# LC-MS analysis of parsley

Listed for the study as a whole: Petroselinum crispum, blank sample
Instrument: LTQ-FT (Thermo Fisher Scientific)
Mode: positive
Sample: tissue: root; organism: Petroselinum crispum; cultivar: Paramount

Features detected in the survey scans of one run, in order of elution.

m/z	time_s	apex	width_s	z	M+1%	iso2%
651.1564	6025	3.6e4	80	-	-	-
679.4398	6029	3.5e4	19	-	-	-
790.5877	6034	6.9e4	38	1	51	-
658.5132	6034	3.9e4	53	-	-	-
434.2457	6037	1.0e5	19	-	-	-
811.5137	6037	4.4e4	40	-	-	-
466.2674	6037	2.5e4	33	-	-	-
664.4638	6037	2.0e4	33	-	-	-
635.4111	6040	7.4e4	29	-	-	-
704.5188	6040	6.2e4	43	1	51	-
614.4847	6040	5.9e4	54	-	-	-
575.5079	6040	2.8e4	72	-	-	-
406.2453	6040	1.7e4	26	-	-	-
962.2346	6044	5.0e4	27	-	-	-
427.3789	6044	3.9e4	67	-	-	-
746.5589	6044	3.6e4	23	-	-	-
440.3160	6048	1.5e5	11	-	-	-
447.2296	6048	1.4e5	28	-	-	-
431.2547	6048	8.7e4	11	-	-	-
967.4289	6048	5.5e4	222	-	-	-
702.5380	6048	3.0e4	43	-	-	-
599.4992	6048	2.7e4	21	-	-	-
671.9625	6048	2.2e4	32	-	-	-
498.3218	6052	1.1e5	17	-	-	-
971.5013	6052	1.0e5	40	-	-	-
570.4584	6052	9.2e4	25	1	43	-
607.4262	6052	8.8e4	27	-	-	-
489.2604	6052	8.7e4	10	-	-	-
675.7519	6052	4.1e4	64	-	-	-
607.4221	6055	1.0e5	31	-	-	-
750.2070	6055	5.2e4	113	-	-	-
847.0716	6055	3.6e4	20	-	-	-
613.6934	6055	3.6e4	91	-	-	-
575.4129	6055	3.0e4	21	-	-	-
686.5485	6055	2.5e4	20	-	-	-
464.3521	6058	1.5e5	20	1	31	-
363.2314	6058	1.3e5	17	1	23	-
461.3154	6058	9.4e4	13	-	-	-
672.5245	6058	6.8e4	23	-	-	-
492.3511	6058	6.5e4	16	-	-	-
491.3270	6058	5.9e4	13	-	-	-
561.1943	6058	3.6e4	44	-	-	-
612.6459	6058	3.4e4	94	-	-	-
481.1327	6058	3.2e4	44	-	-	-
480.2753	6058	2.8e4	44	-	-	-
526.4315	6061	1.0e5	34	-	-	-
438.3788	6061	3.6e4	39	-	-	-
554.4635	6065	6.4e4	71	-	-	-
635.4154	6065	6.3e4	22	-	-	-
531.3850	6065	5.4e4	20	-	-	-
677.0264	6065	4.2e4	76	-	-	-
677.4806	6065	4.2e4	23	-	-	-
518.4622	6065	4.2e4	55	-	-	-
839.1625	6065	3.0e4	18	-	-	-
392.2302	6065	2.7e4	38	-	-	-
249.2060	6065	2.6e4	80	-	-	-
280.2630	6068	4.0e4	14	-	-	-
693.4489	6068	3.9e4	35	-	-	-
327.2009	6068	2.6e4	40	-	-	-
503.3560	6072	1.5e5	14	1	36	-
592.5480	6072	5.3e4	14	-	-	-
591.4024	6072	5.0e4	18	-	-	-
487.3591	6072	4.6e4	62	-	-	-
510.4368	6075	7.2e4	21	-	-	-
560.3183	6075	5.1e4	125	-	-	-
450.3224	6079	5.3e4	12	-	-	-
843.0969	6079	4.9e4	52	-	-	-
598.4939	6084	4.3e4	24	-	-	-
614.7435	6084	4.1e4	30	-	-	-
1127.6363	6084	3.6e4	19	-	-	-
953.8399	6084	3.2e4	51	-	-	-
591.3858	6087	5.3e4	23	-	-	-
1286.1646	6087	3.5e4	26	-	-	-
448.2600	6087	3.3e4	52	-	-	-
790.5873	6087	3.3e4	24	-	-	-
466.2666	6087	2.6e4	44	-	-	-
719.4691	6089	6.8e4	12	-	-	-
640.5597	6089	6.1e4	76	-	-	-
447.2520	6089	6.0e4	16	-	-	-
952.8514	6089	3.4e4	26	-	-	-
787.4813	6089	2.5e4	43	-	-	-
528.2453	6089	2.2e4	12	-	-	-
535.3424	6093	9.7e4	18	1	43	-
562.9535	6093	5.1e4	62	-	-	-
677.0226	6093	3.7e4	38	-	-	-
341.2487	6093	1.8e4	18	-	-	-
336.3257	6095	1.3e5	18	1	22	-
540.4476	6095	3.8e4	18	-	-	-
527.4331	6095	3.7e4	47	-	-	-
547.3622	6098	8.1e4	55	-	-	-
928.2580	6098	1.4e4	23	-	-	-
786.4807	6101	4.9e4	64	-	-	-
580.3319	6101	4.2e4	19	-	-	-
565.1547	6101	3.6e4	112	-	-	-
563.8352	6101	2.8e4	44	-	-	-
389.2485	6105	6.5e4	16	-	-	-
496.4227	6105	3.2e4	25	-	-	-
283.1754	6105	2.8e4	24	-	-	-
518.0899	6105	2.2e4	46	-	-	-
482.4053	6109	9.0e4	32	1	39	-
487.3603	6109	6.7e4	29	-	-	-
925.2769	6114	7.7e4	35	-	-	-
538.3219	6114	2.6e4	44	-	-	-
716.4419	6114	1.9e4	47	-	-	-
407.2593	6119	8.1e4	31	1	32	-
466.4109	6119	6.4e4	72	-	-	-
411.2424	6119	5.2e4	28	-	-	-
443.3328	6119	5.0e4	34	-	-	-
476.2855	6119	2.2e4	65	-	-	-
694.3972	6124	3.9e4	11	-	-	-
694.4955	6124	3.0e4	34	-	-	-
410.2355	6124	1.3e4	26	-	-	-
643.5865	6127	7.1e4	152	-	-	-
953.8585	6127	3.8e4	49	1	77	-
847.0717	6127	2.6e4	26	-	-	-
613.6922	6127	2.6e4	40	-	-	-
526.2881	6127	1.5e4	40	-	-	-
604.4032	6130	2.8e4	39	-	-	-
788.4923	6130	2.5e4	15	-	-	-
765.4082	6133	8.5e4	8	-	-	-
705.5221	6133	3.3e4	60	-	-	-
528.3020	6133	1.4e4	33	-	-	-
1286.1819	6135	5.0e4	110	1	100	-
869.5624	6135	4.4e4	77	-	-	-
664.4565	6135	3.9e4	72	-	-	-
959.6600	6135	3.6e4	37	-	-	-
644.5885	6135	3.4e4	104	-	-	-
680.4826	6138	7.3e4	132	1	48	-
951.8390	6138	3.3e4	43	1	91	-
575.5032	6138	2.6e4	184	-	-	-
892.6679	6138	2.3e4	18	-	-	-
614.2941	6142	6.6e4	18	-	-	-
804.5977	6142	3.6e4	24	-	-	-
595.3508	6142	2.7e4	26	-	-	-
464.2862	6142	2.5e4	29	-	-	-
534.3304	6142	1.5e4	20	-	-	-
663.4508	6145	7.5e4	107	-	-	-
452.2493	6145	1.4e4	57	-	-	-
611.2448	6148	1.0e5	13	-	-	-
328.2858	6148	2.5e4	19	-	-	-
1016.8229	6148	2.0e4	28	-	-	-
606.4148	6152	1.1e5	16	-	-	-
730.5690	6152	6.9e4	29	1	46	-
1288.1902	6152	2.3e4	24	-	-	-
371.1010	6155	8.0e4	17	-	-	-
735.5256	6155	6.5e4	23	-	-	-
673.2172	6155	3.9e4	31	-	-	-
481.1328	6155	3.3e4	58	-	-	-
494.2926	6155	2.8e4	61	-	-	-
480.2806	6155	2.2e4	22	-	-	-
352.3210	6158	1.0e5	19	-	-	-
538.3896	6158	7.6e4	19	-	-	-
735.5201	6158	6.0e4	28	-	-	-
940.2859	6158	5.8e4	21	-	-	-
939.2904	6158	5.5e4	25	-	-	-
751.4992	6158	4.7e4	34	-	-	-
637.4379	6158	4.5e4	29	-	-	-
719.4711	6158	4.4e4	10	-	-	-
425.2955	6158	2.4e4	21	-	-	-
450.3225	6158	2.1e4	24	-	-	-
938.2817	6161	5.4e4	28	-	-	-
511.3417	6161	3.7e4	10	-	-	-
1127.6429	6161	3.7e4	96	-	-	-
518.4624	6161	3.6e4	62	-	-	-
953.8599	6161	2.5e4	37	-	-	-
484.3416	6164	7.8e4	9	1	39	-
964.8249	6164	6.0e4	181	-	-	-
1287.1676	6164	4.3e4	69	-	-	-
945.2002	6164	3.9e4	21	1	76	-
434.2744	6164	1.7e4	27	-	-	-
420.2646	6164	1.2e4	15	-	-	-
491.3163	6166	8.4e4	9	-	-	-
938.2926	6166	5.8e4	23	-	-	-
492.3134	6166	4.8e4	12	-	-	-
513.2987	6166	4.7e4	9	-	-	-
953.2984	6166	4.3e4	31	1	95	-
705.5317	6166	2.9e4	48	-	-	-
510.2942	6166	2.8e4	150	-	-	-
506.3115	6166	1.8e4	23	-	-	-
407.2590	6167	5.8e4	15	-	-	-
952.3115	6167	5.2e4	12	-	-	-
452.3127	6167	4.3e4	9	-	-	-
941.2891	6167	3.9e4	24	-	-	-
454.3291	6167	2.1e4	9	-	-	-
496.3429	6170	6.9e4	10	-	-	-
848.6308	6170	5.6e4	67	-	-	-
580.3329	6170	3.2e4	38	-	-	-
538.3207	6170	2.8e4	60	-	-	-
664.4527	6173	4.5e4	81	-	-	-
846.0814	6173	2.5e4	31	-	-	-
494.3231	6176	5.0e4	11	-	-	-
450.2683	6176	2.1e4	90	-	-	-
843.0970	6179	4.6e4	30	-	-	-
519.5902	6179	3.1e4	25	-	-	-
947.2165	6179	2.8e4	22	-	-	-
506.3008	6179	2.4e4	25	-	-	-
522.2939	6179	2.2e4	38	-	-	-
804.6039	6181	5.2e4	26	1	41	-
825.5306	6181	5.1e4	29	-	-	-
668.6099	6181	3.9e4	63	-	-	-
568.3257	6181	1.5e4	20	-	-	-
1122.3562	6183	4.0e4	54	-	-	-
612.6447	6183	3.8e4	150	-	-	-
639.5514	6183	3.0e4	30	-	-	-
560.3202	6187	5.7e4	132	-	-	-
420.2605	6187	1.6e4	23	-	-	-
681.4286	6191	1.4e5	21	1	34	-
587.3983	6191	8.9e4	16	-	-	-
446.2758	6191	4.4e4	12	-	-	-
524.3077	6191	2.7e4	65	-	-	-
951.8414	6191	2.6e4	20	-	-	-
425.2695	6196	9.0e4	22	-	-	-
962.2433	6196	5.2e4	59	-	-	-
517.3541	6196	4.9e4	23	-	-	-
618.4240	6196	4.1e4	61	-	-	-
561.3763	6196	3.5e4	15	-	-	-
673.2172	6196	3.3e4	23	-	-	-
550.3186	6196	2.9e4	38	-	-	-
500.3376	6199	1.4e5	16	-	-	-
452.3151	6199	1.1e5	14	-	-	-
407.2585	6199	9.4e4	14	-	-	-
577.4116	6199	6.3e4	16	-	-	-
486.3209	6199	6.0e4	12	-	-	-
496.4217	6202	4.1e4	11	-	-	-
524.4524	6202	4.0e4	16	-	-	-
603.3915	6202	2.9e4	24	-	-	-
608.4326	6205	8.9e4	23	-	-	-
594.4194	6205	6.1e4	32	-	-	-
501.3694	6205	5.9e4	27	-	-	-
601.3282	6207	6.1e4	32	-	-	-
457.3501	6211	1.0e5	65	1	31	-
485.3424	6211	3.4e4	34	-	-	-
466.4098	6211	3.0e4	16	-	-	-
310.3105	6211	2.9e4	32	-	-	-
617.4216	6215	4.9e4	39	-	-	-
1124.1105	6215	3.8e4	27	-	-	-
205.1951	6218	8.9e4	20	-	-	-
747.0930	6218	4.5e4	59	-	-	-
480.2812	6218	3.2e4	51	-	-	-
356.3160	6218	2.6e4	24	-	-	-
848.6455	6218	2.2e4	36	-	-	-
518.0900	6218	2.1e4	34	-	-	-
455.2778	6223	1.1e5	20	1	33	-
477.2602	6223	6.5e4	23	-	-	-
709.5217	6223	4.1e4	78	-	-	-
616.4015	6223	3.5e4	28	-	-	-
869.5505	6223	3.0e4	40	-	-	-
436.2540	6223	1.8e4	27	-	-	-
621.4420	6227	6.0e4	41	-	-	-
518.8376	6227	3.3e4	84	-	-	-
561.3875	6234	2.5e4	17	-	-	-
459.3270	6239	6.9e4	21	-	-	-
1120.6119	6239	4.3e4	22	-	-	-
482.2948	6239	1.8e4	29	-	-	-
793.5666	6242	1.0e5	25	1	52	-
811.4419	6242	4.5e4	57	-	-	-
561.1974	6242	4.1e4	75	-	-	-
795.4477	6242	3.9e4	28	-	-	-
919.5895	6245	1.1e5	13	-	-	-
788.6089	6245	7.7e4	34	1	68	-
550.3910	6245	6.8e4	17	-	-	-
964.8234	6245	5.9e4	56	-	-	-
560.3243	6245	4.1e4	47	-	-	-
505.3316	6248	1.4e5	14	1	42	-
613.2612	6248	7.8e4	14	-	-	-
562.9525	6248	5.5e4	124	-	-	-
562.0729	6248	5.1e4	267	-	-	-
959.6763	6248	4.6e4	80	-	-	-
675.7500	6248	4.3e4	102	-	-	-
613.6915	6248	3.5e4	71	-	-	-
391.2634	6252	1.2e5	19	1	30	-
481.3438	6252	7.0e4	13	-	-	-
962.2454	6252	6.1e4	56	-	-	-
843.0966	6252	5.8e4	50	-	-	-
967.4109	6252	5.6e4	62	-	-	-
395.2947	6252	3.9e4	13	-	-	-
846.0690	6252	3.4e4	40	-	-	-
750.2055	6255	5.2e4	44	-	-	-
271.1879	6255	3.8e4	111	-	-	-
452.3968	6255	2.0e4	19	-	-	-
392.2278	6255	1.5e4	19	-	-	-
413.3240	6261	5.3e4	36	-	-	-
297.2900	6261	3.8e4	17	-	-	-
518.4650	6261	3.5e4	45	-	-	-
561.3790	6264	1.5e5	14	-	-	-
568.5488	6264	8.7e4	17	1	48	-
256.2634	6264	6.8e4	17	-	-	-
450.2735	6264	2.0e4	25	-	-	-
614.7412	6267	4.6e4	151	-	-	-
614.3230	6270	8.1e4	24	-	-	-
205.1949	6270	4.3e4	15	-	-	-
677.0230	6270	3.9e4	45	-	-	-
847.0684	6270	3.8e4	25	-	-	-
342.2548	6270	3.1e4	11	-	-	-
575.5073	6270	2.6e4	25	-	-	-
464.2912	6270	2.4e4	42	-	-	-
468.2799	6270	2.3e4	25	-	-	-
520.7138	6270	2.2e4	35	-	-	-
865.2696	6272	9.7e4	31	-	-	-
605.4046	6272	3.1e4	9	-	-	-
424.3194	6272	2.3e4	22	-	-	-
518.0903	6272	2.3e4	27	-	-	-
554.3183	6272	2.2e4	16	-	-	-
878.2850	6275	7.1e4	21	1	86	70
874.1721	6275	4.4e4	15	-	-	-
866.2694	6277	8.6e4	31	1	58	-
584.4220	6277	5.9e4	15	-	-	-
747.0848	6277	3.6e4	18	-	-	-
668.6134	6277	3.0e4	42	-	-	-
564.8878	6277	2.7e4	21	-	-	-
524.3133	6277	2.4e4	18	-	-	-
864.2678	6279	1.3e5	31	-	-	-
871.1824	6279	9.0e4	24	1	82	73
704.5219	6279	5.3e4	47	-	-	-
1127.6293	6279	3.5e4	21	-	-	-
518.8376	6279	2.6e4	37	-	-	-
966.1236	6279	2.2e4	27	-	-	-
694.6296	6279	1.4e4	24	-	-	-
371.1012	6281	3.5e4	30	-	-	-
480.2807	6281	2.9e4	27	-	-	-
508.3026	6281	2.4e4	27	-	-	-
481.7774	6281	2.3e4	12	-	-	-
680.4819	6283	6.1e4	51	-	-	-
750.1992	6283	4.3e4	26	-	-	-
496.2877	6283	2.0e4	28	-	-	-
510.2973	6283	1.6e4	15	-	-	-
409.2743	6285	4.3e4	14	-	-	-
705.5210	6285	2.6e4	37	-	-	-
565.1560	6285	2.4e4	30	-	-	-
605.4081	6289	1.6e4	18	-	-	-
434.2771	6289	1.5e4	22	-	-	-
282.2791	6292	1.2e5	16	-	-	-
594.5643	6292	1.0e5	16	1	53	-
1120.6203	6292	3.4e4	22	-	-	-
575.4994	6292	2.0e4	20	-	-	-
663.4538	6295	7.7e4	116	-	-	-
482.2933	6295	2.4e4	34	-	-	-
249.2070	6295	1.4e4	20	-	-	-
396.0334	6310	5.9e4	10	-	-	-
253.0856	6310	1.3e4	32	-	-	-
